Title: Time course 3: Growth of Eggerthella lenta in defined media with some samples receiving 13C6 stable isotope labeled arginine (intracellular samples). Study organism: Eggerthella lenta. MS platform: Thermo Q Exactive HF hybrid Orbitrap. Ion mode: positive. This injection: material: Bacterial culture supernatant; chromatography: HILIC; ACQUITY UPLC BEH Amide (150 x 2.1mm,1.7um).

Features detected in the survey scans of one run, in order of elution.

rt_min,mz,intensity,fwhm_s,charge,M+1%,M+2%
6.30,117.1104,2.7e4,16,-,-,-
6.30,420.3193,2.6e4,4,-,-,-
6.31,289.8898,3.4e4,11,-,-,-
6.31,628.3836,3.4e4,14,-,-,-
6.31,116.0900,2.7e4,28,-,-,-
6.31,143.1543,2.6e4,5,-,-,-
6.32,200.0745,3.5e4,11,-,-,-
6.32,198.1236,3.2e4,4,-,-,-
6.33,74.0985,2.3e5,9,-,-,-
6.33,214.9772,8.8e4,7,-,-,-
6.33,74.0850,5.8e4,9,-,-,-
6.33,144.9789,3.1e4,7,-,-,-
6.33,114.1027,2.7e4,11,-,-,-
6.34,584.8590,3.3e4,15,-,-,-
6.34,209.0922,3.0e4,11,-,-,-
6.34,80.0496,2.6e4,4,-,-,-
6.34,536.1664,2.6e4,3,-,-,-
6.35,101.0791,1.3e5,47,-,-,-
6.35,78.0423,5.0e4,8,-,-,-
6.35,195.1230,4.8e4,11,-,-,-
6.35,214.2104,3.8e4,6,-,-,-
6.35,161.9697,2.6e4,10,-,-,-
6.35,288.1966,2.6e4,8,-,-,-
6.36,198.1769,2.3e5,12,-,-,-
6.36,60.0640,2.2e5,6,-,-,-
6.36,120.0656,1.7e5,63,-,-,-
6.36,160.0312,2.6e4,17,-,-,-
6.37,86.0601,1.3e5,22,-,-,-
6.37,270.1549,4.7e4,4,-,-,-
6.37,214.1331,4.7e4,6,-,-,-
6.37,239.1494,3.7e4,9,-,-,-
6.37,135.1018,2.8e4,13,-,-,-
6.38,195.4001,3.1e4,9,-,-,-
6.38,210.1847,3.0e4,10,-,-,-
6.39,214.1453,2.9e5,14,-,-,-
6.39,215.1048,1.1e5,9,-,-,-
6.39,158.0347,4.8e4,12,-,-,-
6.40,88.0758,2.3e5,7,-,-,-
6.40,131.1180,1.7e5,8,-,-,-
6.40,152.0568,4.0e4,6,-,-,-
6.40,75.1025,2.6e4,19,-,-,-
6.41,92.0370,2.5e5,13,-,-,-
6.41,74.0934,9.3e4,3,-,-,-
6.43,214.0355,1.6e5,13,-,-,-
6.43,562.3438,2.6e4,6,-,-,-
6.43,74.0932,7.5e4,2,-,-,-
6.43,106.0497,3.1e4,7,-,-,-
6.45,214.0323,2.9e5,22,-,-,-
6.45,60.0639,1.8e5,14,-,-,-
6.45,197.1687,8.2e4,6,-,-,-
6.45,214.1293,7.4e4,6,-,-,-
6.45,196.2179,3.9e4,10,-,-,-
6.45,215.1123,3.3e4,5,-,-,-
6.45,167.1291,3.2e4,20,-,-,-
6.46,198.1768,2.4e5,6,-,-,-
6.46,214.0293,2.1e5,7,-,-,-
6.46,345.8483,2.8e4,4,-,-,-
6.46,200.1848,2.8e4,12,-,-,-
6.46,168.1382,2.7e4,30,-,-,-
6.46,227.2196,3.5e4,9,-,-,-
6.47,95.0492,2.0e5,109,-,-,-
6.47,214.1370,4.6e4,7,-,-,-
6.47,215.1570,2.8e4,9,-,-,-
6.49,145.1336,2.9e5,4,-,-,-
6.49,88.0757,2.1e5,6,-,-,-
6.49,140.9964,6.5e4,2,-,-,-
6.49,200.0747,5.1e4,5,-,-,-
6.49,73.0842,3.7e4,9,-,-,-
6.49,88.0887,3.3e4,16,-,-,-
6.50,88.0951,1.5e5,68,-,-,-
6.50,213.8682,3.0e4,12,-,-,-
6.51,219.0481,4.6e4,5,-,-,-
6.51,273.2536,3.8e4,15,-,-,-
6.51,294.1736,3.0e4,7,-,-,-
6.52,213.2075,7.6e4,8,-,-,-
6.52,226.1922,4.7e4,48,-,-,-
6.53,60.0446,2.5e5,12,-,-,-
6.53,74.1078,6.7e4,16,-,-,-
6.53,64.0159,5.8e4,29,-,-,-
6.53,132.1044,3.3e4,10,-,-,-
6.53,143.0896,3.0e4,8,-,-,-
6.53,75.1025,2.8e4,7,-,-,-
6.54,228.2324,2.6e4,7,-,-,-
6.55,208.1698,2.9e4,11,-,-,-
6.56,198.1768,2.4e5,5,-,-,-
6.56,74.0852,6.7e4,6,-,-,-
6.56,106.0492,3.0e4,5,-,-,-
6.57,231.1109,1.1e5,13,-,-,-
6.57,197.1678,9.6e4,31,-,-,-
6.58,88.0757,2.0e5,12,-,-,-
6.59,101.1074,2.9e5,20,-,-,-
6.59,102.1278,2.4e5,5,-,-,-
6.59,214.0636,1.3e5,8,-,-,-
6.59,295.8713,2.8e4,5,-,-,-
6.60,105.0448,1.6e5,25,1,12,-
6.60,562.3447,3.6e4,5,-,-,-
6.60,100.0775,3.0e4,28,-,-,-
6.61,131.9299,1.4e5,18,-,-,-
6.62,172.9565,2.6e5,23,-,-,-
6.62,214.9775,8.8e4,11,-,-,-
